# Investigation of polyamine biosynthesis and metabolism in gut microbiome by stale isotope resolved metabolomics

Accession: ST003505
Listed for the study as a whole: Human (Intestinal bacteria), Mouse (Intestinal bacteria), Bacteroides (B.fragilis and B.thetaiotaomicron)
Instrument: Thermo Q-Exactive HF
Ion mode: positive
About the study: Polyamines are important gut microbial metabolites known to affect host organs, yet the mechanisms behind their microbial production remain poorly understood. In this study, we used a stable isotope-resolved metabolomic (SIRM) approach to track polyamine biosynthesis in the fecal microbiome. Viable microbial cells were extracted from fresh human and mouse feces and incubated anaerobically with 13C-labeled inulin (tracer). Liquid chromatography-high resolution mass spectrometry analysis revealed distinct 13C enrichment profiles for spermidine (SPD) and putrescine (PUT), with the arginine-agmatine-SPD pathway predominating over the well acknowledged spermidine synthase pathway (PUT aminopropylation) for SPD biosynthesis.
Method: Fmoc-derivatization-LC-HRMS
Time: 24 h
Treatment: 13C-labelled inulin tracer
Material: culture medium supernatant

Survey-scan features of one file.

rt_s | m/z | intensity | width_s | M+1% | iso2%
1170 | 102.1280 | 1.1e6 | 5 | - | -
1170 | 113.9638 | 9.1e5 | 2 | - | -
1171 | 81.0704 | 2.1e6 | 2 | - | -
1171 | 149.0447 | 5.9e5 | 1 | - | -
1172 | 121.1013 | 7.6e5 | 1 | 14 | -
1172 | 127.1118 | 7.0e5 | 6 | - | -
1172 | 95.0859 | 6.1e5 | 19 | - | -
1172 | 79.0548 | 2.0e6 | 5 | - | -
1172 | 136.0214 | 1.6e6 | 5 | - | -
1172 | 113.9638 | 8.9e5 | 2 | - | -
1172 | 299.0786 | 6.5e5 | 165 | - | -
1172 | 87.0809 | 7.7e5 | 2 | - | -
1173 | 81.0704 | 2.2e6 | 4 | - | -
1173 | 143.1429 | 8.1e5 | 19 | - | -
1173 | 355.0694 | 6.0e5 | 202 | - | -
1173 | 87.0445 | 6.0e5 | 29 | - | -
1173 | 149.0447 | 6.3e5 | 3 | 4 | -
1174 | 135.1167 | 1.2e6 | 3 | - | -
1174 | 80.0500 | 9.3e5 | 7 | - | -
1174 | 100.0841 | 5.1e5 | 13 | - | -
1174 | 79.0548 | 1.9e6 | 5 | - | -
1174 | 113.9638 | 9.0e5 | 3 | - | -
1174 | 120.0237 | 1.5e6 | 4 | - | -
1174 | 143.0394 | 7.5e5 | 12 | - | -
1174 | 102.0133 | 6.7e5 | 7 | - | -
1174 | 98.5124 | 6.5e5 | 2 | - | -
1175 | 108.0527 | 1.1e6 | 48 | - | -
1175 | 95.0859 | 6.2e5 | 13 | - | -
1175 | 135.1167 | 1.4e6 | 3 | - | -
1175 | 121.1012 | 8.5e5 | 5 | - | -
1175 | 83.0861 | 7.8e5 | 31 | - | -
1175 | 97.1015 | 6.8e5 | 16 | - | -
1176 | 130.0080 | 1.3e6 | 15 | - | -
1176 | 225.0426 | 5.4e5 | 179 | - | -
1176 | 114.0915 | 2.5e6 | 48 | - | -
1177 | 98.5124 | 6.5e5 | 12 | - | -
1177 | 87.0445 | 5.5e5 | 5 | - | -
1177 | 118.0864 | 5.2e5 | 43 | - | -
1178 | 120.0237 | 1.3e6 | 3 | - | -
1178 | 80.0501 | 1.1e6 | 3 | - | -
1178 | 102.1280 | 1.1e6 | 2 | - | -
1178 | 113.9638 | 9.5e5 | 4 | - | -
1179 | 149.0447 | 6.4e5 | 14 | 4 | -
1179 | 81.0704 | 2.2e6 | 2 | - | -
1179 | 101.0964 | 1.4e6 | 5 | - | -
1179 | 120.0237 | 1.2e6 | 5 | - | -
1179 | 143.0394 | 5.9e5 | 5 | - | -
1180 | 79.0548 | 1.9e6 | 4 | - | -
1180 | 91.0394 | 1.8e6 | 2 | - | -
1180 | 139.1116 | 1.4e6 | 10 | - | -
1180 | 87.0809 | 7.6e5 | 10 | - | -
1180 | 81.0704 | 2.1e6 | 1 | - | -
1180 | 136.0214 | 1.6e6 | 14 | - | -
1181 | 80.0501 | 8.3e5 | 2 | - | -
1181 | 113.9638 | 8.5e5 | 3 | - | -
1182 | 81.0704 | 2.0e6 | 3 | - | -
1182 | 149.9773 | 5.8e5 | 54 | - | -
1183 | 91.0394 | 1.7e6 | 3 | - | -
1183 | 121.1012 | 7.7e5 | 2 | - | -
1184 | 113.9638 | 8.5e5 | 4 | - | -
1184 | 101.0964 | 1.5e6 | 10 | - | -
1185 | 91.0394 | 1.7e6 | 2 | - | -
1185 | 81.0704 | 2.2e6 | 4 | - | -
1185 | 135.1167 | 1.3e6 | 6 | - | -
1185 | 127.1118 | 7.1e5 | 11 | - | -
1186 | 128.9508 | 1.4e6 | 8 | - | -
1186 | 137.1323 | 8.8e5 | 93 | - | -
1186 | 121.1012 | 7.9e5 | 2 | - | -
1186 | 100.0841 | 5.1e5 | 2 | - | -
1186 | 120.0237 | 1.3e6 | 8 | - | -
1186 | 80.0500 | 8.6e5 | 4 | - | -
1186 | 143.0394 | 7.4e5 | 16 | - | -
1187 | 87.0445 | 5.4e5 | 10 | 4 | -
1188 | 129.1274 | 8.3e5 | 2 | - | -
1188 | 87.0809 | 8.2e5 | 4 | - | -
1189 | 130.0080 | 1.2e6 | 12 | - | -
1189 | 102.0133 | 6.0e5 | 24 | - | -
1189 | 102.1280 | 1.1e6 | 10 | - | -
1190 | 128.9508 | 1.4e6 | 3 | 3 | -
1190 | 95.0859 | 5.8e5 | 14 | - | -
1191 | 139.1116 | 1.5e6 | 5 | - | -
1191 | 120.0237 | 1.2e6 | 4 | - | -
1191 | 149.0447 | 5.9e5 | 4 | - | -
1191 | 91.0394 | 1.8e6 | 3 | - | -
1191 | 81.0704 | 2.2e6 | 6 | - | -
1191 | 136.0214 | 1.5e6 | 5 | - | -
1191 | 135.1167 | 1.3e6 | 6 | 15 | -
1191 | 97.1015 | 5.9e5 | 4 | - | -
1192 | 85.0653 | 8.8e5 | 14 | - | -
1192 | 79.0548 | 1.9e6 | 8 | - | -
1192 | 80.0500 | 9.6e5 | 6 | - | -
1193 | 129.1274 | 8.4e5 | 6 | - | -
1193 | 109.1014 | 5.1e5 | 20 | - | -
1193 | 136.0214 | 1.5e6 | 5 | - | -
1194 | 91.0394 | 1.8e6 | 4 | - | -
1194 | 139.1116 | 1.4e6 | 6 | - | -
1194 | 102.1280 | 1.0e6 | 3 | - | -
1194 | 80.0500 | 1.0e6 | 3 | - | -
1194 | 113.9638 | 8.6e5 | 9 | - | -
1194 | 143.1429 | 7.5e5 | 7 | - | -
1194 | 101.0964 | 1.4e6 | 3 | - | -
1194 | 120.0236 | 1.2e6 | 1 | - | -
1195 | 128.9508 | 1.4e6 | 5 | - | -
1195 | 149.0447 | 6.2e5 | 5 | 6 | -
1196 | 97.1015 | 5.3e5 | 3 | - | -
1197 | 89.0602 | 2.8e6 | 12 | - | -
1197 | 120.0237 | 1.2e6 | 7 | - | -
1197 | 81.0704 | 2.1e6 | 6 | - | -
1197 | 79.0548 | 1.8e6 | 1 | 10 | -
1197 | 91.0394 | 1.8e6 | 2 | - | -
1197 | 129.1274 | 8.0e5 | 4 | - | -
1197 | 87.0809 | 7.7e5 | 1 | - | -
1197 | 106.9922 | 7.1e5 | 5 | - | -
1198 | 136.0214 | 1.6e6 | 4 | - | -
1198 | 135.1167 | 1.2e6 | 3 | - | -
1198 | 130.0080 | 1.2e6 | 5 | - | -
1198 | 87.0445 | 5.3e5 | 8 | - | -
1199 | 113.9638 | 8.0e5 | 4 | - | -
1199 | 91.0394 | 1.8e6 | 2 | - | -
1199 | 102.1280 | 1.1e6 | 3 | - | -
1199 | 102.0916 | 5.6e5 | 5 | 4 | -
1200 | 121.1013 | 9.4e5 | 2 | - | -
1200 | 143.1429 | 7.9e5 | 4 | - | -
1200 | 97.1015 | 5.6e5 | 3 | - | -
1200 | 79.0548 | 1.8e6 | 3 | - | -
1200 | 139.1116 | 1.3e6 | 2 | - | -
1200 | 87.0809 | 8.0e5 | 5 | - | -
1200 | 149.0447 | 6.7e5 | 3 | - | -
1200 | 143.0394 | 5.9e5 | 2 | - | -
1200 | 87.0446 | 5.1e5 | 2 | - | -
1215 | 158.9612 | 2.2e6 | 2 | 2 | -
1215 | 153.1273 | 9.9e5 | 2 | 11 | -
1215 | 116.0528 | 8.5e5 | 2 | - | -
1215 | 143.9589 | 7.8e5 | 2 | - | -
1215 | 161.9694 | 6.6e5 | 1 | - | -
1215 | 184.9855 | 6.2e5 | 3 | - | -
1220 | 114.0915 | 1.1e6 | 2 | 9 | -
1221 | 299.0615 | 2.7e6 | 4 | - | -
1221 | 135.1168 | 1.8e6 | 3 | 11 | -
1221 | 371.1009 | 1.7e6 | 4 | 28 | 15
1221 | 153.1273 | 1.7e6 | 3 | 12 | -
1221 | 81.0705 | 1.6e6 | 3 | - | -
1221 | 116.0528 | 1.5e6 | 2 | - | -
1221 | 143.9589 | 1.4e6 | 2 | - | -
1221 | 121.1013 | 1.3e6 | 3 | 10 | -
1221 | 279.1589 | 1.3e6 | 3 | 15 | -
1221 | 171.1490 | 1.2e6 | 4 | 11 | 5
1221 | 136.0215 | 8.4e5 | 4 | 8 | -
1221 | 106.9923 | 8.4e5 | 4 | - | -
1221 | 115.1119 | 8.4e5 | 2 | - | -
1221 | 107.0858 | 8.4e5 | 2 | - | -
1221 | 184.9855 | 8.4e5 | 2 | - | -
1221 | 130.9664 | 8.3e5 | 3 | - | -
1221 | 161.9694 | 7.6e5 | 2 | - | -
1221 | 139.1116 | 7.4e5 | 3 | 9 | -
1221 | 137.1324 | 7.2e5 | 3 | 8 | -
1221 | 298.0812 | 6.8e5 | 4 | - | -
1221 | 129.1274 | 6.8e5 | 2 | - | -
1221 | 224.0628 | 6.7e5 | 4 | 7 | 7
1221 | 140.9511 | 6.6e5 | 7 | - | -
1221 | 93.0703 | 6.4e5 | 2 | - | -
1221 | 205.0858 | 5.9e5 | 3 | 12 | -
1221 | 143.1430 | 5.7e5 | 2 | - | -
1221 | 145.9543 | 5.7e5 | 2 | - | -
1221 | 214.0894 | 5.4e5 | 4 | 10 | 6
1221 | 300.0605 | 5.3e5 | 5 | - | -
1221 | 176.9717 | 5.2e5 | 2 | - | -
1221 | 115.9643 | 2.8e6 | 5 | 2 | 43
1221 | 131.1623 | 1.9e6 | 4 | 3 | -
1221 | 116.9721 | 1.1e6 | 8 | - | -
1221 | 114.9565 | 8.1e5 | 4 | 5 | 34
1221 | 98.9617 | 6.5e5 | 6 | - | -
1221 | 139.9878 | 5.1e5 | 4 | - | -
1224 | 281.0508 | 1.3e6 | 3 | - | -
1224 | 143.1430 | 5.6e5 | 3 | - | -
1225 | 130.0080 | 9.4e5 | 3 | - | -
1225 | 143.9589 | 7.1e5 | 3 | - | -
1225 | 81.0705 | 1.6e6 | 2 | - | -
1225 | 116.0528 | 1.4e6 | 3 | - | -
1225 | 107.0857 | 9.0e5 | 3 | - | -
1225 | 115.1119 | 8.8e5 | 3 | - | -
1225 | 93.0703 | 7.0e5 | 3 | - | -
1225 | 129.1274 | 6.9e5 | 3 | - | -
1227 | 115.9642 | 7.2e5 | 2 | - | -
1227 | 299.0614 | 2.6e6 | 3 | - | -
1227 | 135.1167 | 1.8e6 | 3 | 12 | -
1227 | 371.1007 | 1.6e6 | 3 | 28 | 17
1227 | 79.0548 | 1.5e6 | 2 | 6 | -
1227 | 121.1013 | 1.4e6 | 3 | 10 | -
1227 | 171.1490 | 1.1e6 | 3 | 10 | 4
1227 | 114.0915 | 1.0e6 | 3 | - | -
1227 | 136.0214 | 7.8e5 | 3 | 7 | 6
1227 | 87.0809 | 7.6e5 | 2 | 6 | -
1227 | 139.1116 | 7.5e5 | 3 | 9 | -
1227 | 137.1323 | 6.7e5 | 3 | 12 | -
1227 | 93.0703 | 6.5e5 | 1 | 8 | -
1227 | 298.0811 | 6.3e5 | 3 | - | -
1227 | 224.0628 | 6.1e5 | 3 | 8 | -
1227 | 205.0857 | 6.0e5 | 3 | - | -
1227 | 143.1429 | 5.4e5 | 1 | - | -
1228 | 89.0602 | 2.4e6 | 2 | 5 | -
1228 | 91.0394 | 1.8e6 | 2 | 3 | -
1228 | 153.1272 | 1.7e6 | 3 | 11 | -
1228 | 81.0704 | 1.7e6 | 3 | 6 | -
1228 | 101.0964 | 1.3e6 | 1 | 7 | -
1228 | 279.1588 | 1.2e6 | 3 | 18 | -
1228 | 108.0527 | 8.2e5 | 3 | 3 | -
1228 | 83.0861 | 7.3e5 | 3 | - | -
1228 | 116.0527 | 1.5e6 | 3 | 5 | 3
1229 | 79.0548 | 1.3e6 | 2 | - | -
1229 | 101.0964 | 1.2e6 | 1 | - | -
1229 | 130.0079 | 8.0e5 | 3 | - | -
1229 | 115.1119 | 8.0e5 | 3 | 9 | -
1229 | 129.1274 | 7.3e5 | 3 | 8 | -
1229 | 85.0653 | 7.3e5 | 3 | - | -
1229 | 130.9663 | 6.9e5 | 3 | - | -
1229 | 87.0809 | 6.9e5 | 2 | - | -
1229 | 176.9717 | 6.5e5 | 3 | - | -
1229 | 97.1015 | 5.5e5 | 3 | 8 | -
1229 | 143.1429 | 5.3e5 | 2 | 11 | -
1235 | 107.0854 | 8.9e5 | 7 | - | -
1235 | 299.0612 | 2.5e6 | 2 | - | -
1235 | 114.0914 | 1.2e6 | 8 | - | -
1235 | 176.9717 | 6.2e5 | 2 | - | -
1237 | 91.0393 | 1.8e6 | 7 | - | -
1240 | 121.1011 | 1.4e6 | 9 | - | -
1240 | 129.1272 | 6.9e5 | 7 | - | -
1240 | 143.1427 | 5.2e5 | 8 | - | -
1240 | 81.0703 | 1.5e6 | 2 | - | -
1240 | 97.1014 | 6.3e5 | 10 | - | -
1241 | 136.0213 | 7.7e5 | 10 | - | -
1241 | 93.0702 | 7.0e5 | 9 | - | -
1242 | 115.9642 | 1.2e6 | 2 | - | -
1244 | 299.0614 | 2.8e6 | 6 | - | -
1244 | 89.0602 | 2.7e6 | 3 | 4 | 7
1244 | 91.0393 | 2.0e6 | 5 | - | -
1244 | 153.1271 | 2.0e6 | 9 | - | -
1244 | 135.1166 | 1.9e6 | 9 | 11 | -
1244 | 81.0704 | 1.8e6 | 3 | 7 | -
1244 | 371.1006 | 1.8e6 | 6 | 29 | 18
1244 | 79.0548 | 1.8e6 | 3 | 8 | 2
1244 | 279.1586 | 1.5e6 | 5 | 18 | -
1244 | 121.1012 | 1.5e6 | 4 | 9 | -
1244 | 101.0963 | 1.5e6 | 3 | 7 | -
1244 | 171.1489 | 1.2e6 | 6 | 9 | -
1244 | 114.0914 | 1.1e6 | 5 | - | -
1244 | 130.0078 | 1.1e6 | 9 | 3 | -
1244 | 106.9922 | 1.1e6 | 6 | - | -
1244 | 115.1117 | 1.0e6 | 9 | 8 | -
1244 | 107.0856 | 9.4e5 | 3 | 11 | -
1244 | 87.0809 | 8.4e5 | 3 | - | -
1244 | 130.9662 | 8.3e5 | 7 | - | -
1244 | 85.0653 | 8.2e5 | 3 | - | -
1244 | 129.1273 | 8.1e5 | 2 | 11 | -
1244 | 83.0860 | 8.0e5 | 3 | 7 | -
1244 | 136.0214 | 7.7e5 | 3 | 9 | -
1244 | 139.1115 | 7.7e5 | 9 | - | -
1244 | 137.1322 | 7.7e5 | 13 | 12 | -
1244 | 97.1015 | 7.4e5 | 2 | - | -
1244 | 298.0811 | 6.7e5 | 6 | - | -
1244 | 176.9717 | 6.5e5 | 3 | - | -
1244 | 205.0857 | 6.5e5 | 6 | - | -
1244 | 224.0628 | 6.1e5 | 7 | 10 | 7
1244 | 140.9510 | 5.8e5 | 9 | - | -
1244 | 116.9719 | 5.7e5 | 2 | - | -
1244 | 114.9563 | 5.7e5 | 2 | - | -
1244 | 214.0892 | 5.7e5 | 6 | 12 | -
1244 | 117.9595 | 5.7e5 | 2 | - | -
1244 | 111.1169 | 5.5e5 | 9 | 10 | -
1244 | 225.0600 | 5.3e5 | 6 | - | -
1244 | 127.1116 | 5.1e5 | 9 | 7 | -
1279 | 99.0808 | 1.8e6 | 1 | - | -
1280 | 131.1626 | 5.5e5 | 2 | - | -
1280 | 121.1013 | 8.0e5 | 2 | - | -
1280 | 176.0133 | 9.1e5 | 2 | 6 | -
1285 | 81.0704 | 1.2e6 | 2 | - | -
1285 | 106.9922 | 1.0e6 | 2 | - | -
1285 | 114.0915 | 8.0e5 | 2 | - | -
1285 | 115.9642 | 2.1e6 | 2 | - | -
1285 | 143.9589 | 9.5e5 | 2 | - | -
1285 | 117.9596 | 8.2e5 | 2 | - | -
1285 | 114.9564 | 6.3e5 | 2 | - | -
1285 | 129.1274 | 5.7e5 | 1 | - | -
1285 | 108.5177 | 5.7e5 | 2 | - | -
1285 | 98.9617 | 5.0e5 | 2 | - | -
1286 | 136.0214 | 7.2e5 | 2 | - | -
1286 | 83.0861 | 7.7e5 | 1 | 6 | -
1286 | 87.0809 | 7.6e5 | 2 | - | -
1286 | 93.0703 | 6.3e5 | 1 | - | -
1286 | 143.1429 | 5.9e5 | 2 | - | -
1289 | 115.9642 | 1.0e6 | 3 | - | -
1290 | 81.0705 | 1.2e6 | 2 | - | -
1290 | 121.1012 | 9.4e5 | 2 | - | -
1291 | 176.9717 | 6.4e5 | 3 | - | -
1291 | 117.9596 | 2.9e6 | 2 | - | -
1291 | 131.1623 | 2.7e6 | 2 | 4 | -
1291 | 81.0704 | 2.5e6 | 2 | - | -
1291 | 135.1167 | 2.3e6 | 3 | 12 | -
1291 | 116.9720 | 2.1e6 | 2 | - | -
1291 | 143.9588 | 2.1e6 | 3 | - | -
1291 | 114.0915 | 1.8e6 | 3 | - | -
1291 | 98.9617 | 1.7e6 | 2 | - | -
1291 | 121.1013 | 1.7e6 | 5 | - | -
1291 | 114.9564 | 1.5e6 | 2 | - | -
1291 | 184.9853 | 1.3e6 | 3 | 6 | 36
1291 | 129.1274 | 1.1e6 | 4 | - | -
1291 | 88.0047 | 1.0e6 | 2 | - | -
1291 | 97.1016 | 9.1e5 | 5 | - | -
1291 | 138.9799 | 9.0e5 | 2 | - | -
1291 | 161.9694 | 9.0e5 | 4 | - | -
1291 | 118.9674 | 9.0e5 | 2 | - | -
1291 | 139.9877 | 9.0e5 | 2 | - | -
1291 | 133.9746 | 8.1e5 | 2 | - | -
1291 | 145.9543 | 8.1e5 | 3 | - | -
1291 | 140.9511 | 7.9e5 | 4 | - | -
1291 | 118.0863 | 7.8e5 | 2 | - | -
1291 | 100.0142 | 7.6e5 | 2 | - | -
1291 | 97.0099 | 7.5e5 | 2 | - | -
1291 | 101.5090 | 6.4e5 | 2 | - | -
1291 | 102.1280 | 6.3e5 | 2 | - | -
1291 | 149.0447 | 6.3e5 | 6 | - | -
1291 | 140.9955 | 6.0e5 | 3 | - | -
1291 | 109.1013 | 5.8e5 | 11 | - | -
1291 | 100.9571 | 5.8e5 | 2 | - | -
1291 | 112.9670 | 5.6e5 | 2 | - | -
1291 | 140.9615 | 5.1e5 | 3 | - | -
1293 | 99.5125 | 2.3e6 | 3 | - | -
1293 | 115.9642 | 1.2e6 | 3 | - | -
1294 | 129.1274 | 8.5e5 | 1 | - | -
1295 | 225.0426 | 5.5e5 | 10 | - | -
1296 | 153.1272 | 2.8e6 | 11 | 10 | -
1296 | 91.0394 | 2.7e6 | 10 | 4 | 3
1296 | 371.1008 | 2.6e6 | 10 | 26 | 16
1296 | 81.0704 | 2.4e6 | 7 | 6 | -
1296 | 79.0548 | 2.4e6 | 10 | 7 | -
1296 | 279.1588 | 2.3e6 | 9 | 16 | -
1296 | 116.0527 | 2.3e6 | 11 | 3 | 4
1296 | 101.0964 | 2.0e6 | 10 | 8 | -
1296 | 171.1490 | 1.9e6 | 11 | 10 | 4
1296 | 115.1119 | 1.3e6 | 11 | 9 | -
1296 | 139.1116 | 1.2e6 | 11 | - | -
1296 | 83.0861 | 1.1e6 | 10 | 8 | -
1296 | 87.0809 | 1.1e6 | 10 | 7 | -
1296 | 129.1274 | 1.1e6 | 5 | 9 | -
1296 | 205.0858 | 1.1e6 | 9 | 11 | -
1296 | 130.9663 | 1.0e6 | 12 | 3 | -
1296 | 93.0703 | 9.2e5 | 10 | 9 | -
1296 | 143.1429 | 9.1e5 | 9 | 11 | -
1296 | 97.1015 | 9.0e5 | 3 | 7 | -
1296 | 214.0894 | 8.6e5 | 11 | 10 | -
1296 | 176.9718 | 8.1e5 | 4 | - | -
1296 | 298.0813 | 8.0e5 | 10 | - | -
1296 | 224.0628 | 7.9e5 | 11 | 8 | -
1296 | 299.0787 | 7.9e5 | 7 | - | -
1296 | 111.1170 | 7.8e5 | 10 | 9 | -
1296 | 105.0531 | 7.7e5 | 9 | - | -
1296 | 127.1118 | 7.1e5 | 11 | 9 | -
1296 | 391.2837 | 6.7e5 | 9 | 30 | -
1296 | 80.0501 | 5.9e5 | 10 | - | -
1296 | 87.0445 | 5.8e5 | 10 | - | -
1296 | 146.9612 | 5.5e5 | 7 | - | -
1296 | 225.0601 | 5.4e5 | 11 | - | -
1296 | 100.0841 | 5.2e5 | 10 | - | -
1296 | 271.2628 | 5.2e5 | 9 | 20 | -
1296 | 113.0963 | 5.1e5 | 11 | 8 | 25
1296 | 135.1167 | 2.4e6 | 8 | - | -
1296 | 115.9641 | 1.9e6 | 2 | - | -
1296 | 114.0915 | 1.8e6 | 5 | 7 | -
1296 | 136.0214 | 1.2e6 | 7 | - | -
1296 | 143.9588 | 1.1e6 | 7 | - | -
1296 | 137.1323 | 1.1e6 | 11 | 11 | -
1296 | 95.0859 | 6.4e5 | 10 | - | -
1296 | 103.0756 | 5.0e5 | 9 | - | -
1297 | 281.0503 | 2.8e6 | 5 | - | -
1297 | 282.0494 | 5.5e5 | 5 | - | -
1298 | 121.1012 | 1.9e6 | 5 | 9 | -
1298 | 85.0652 | 1.1e6 | 2 | - | -
1303 | 141.9584 | 2.6e6 | 3 | - | -
1303 | 130.0078 | 1.2e6 | 3 | - | -
1306 | 101.0964 | 2.2e6 | 5 | 7 | -
1306 | 136.0214 | 1.6e6 | 3 | 9 | -
1306 | 81.0453 | 8.5e5 | 2 | - | -
1306 | 90.0554 | 7.2e5 | 3 | - | -
1306 | 101.0712 | 6.3e5 | 3 | - | -
1306 | 98.5124 | 6.0e5 | 6 | - | -
1306 | 88.0762 | 5.7e5 | 3 | - | -
1306 | 279.1588 | 2.6e6 | 5 | 16 | -
1306 | 115.1118 | 1.7e6 | 6 | 7 | -
1306 | 83.0861 | 1.4e6 | 5 | - | -
1306 | 85.0653 | 1.4e6 | 5 | - | -
1306 | 87.0809 | 1.3e6 | 5 | - | -
1306 | 298.0811 | 1.1e6 | 5 | - | -
1306 | 300.0603 | 1.0e6 | 2 | - | -
1306 | 391.2837 | 8.3e5 | 5 | 26 | -
1306 | 80.0500 | 6.7e5 | 5 | - | -
1306 | 355.0692 | 6.3e5 | 5 | 29 | -
1306 | 129.1274 | 1.4e6 | 5 | 9 | -
1306 | 205.0857 | 1.2e6 | 5 | 14 | -
1306 | 224.0627 | 1.2e6 | 5 | 9 | -
1306 | 143.1429 | 1.1e6 | 5 | - | -
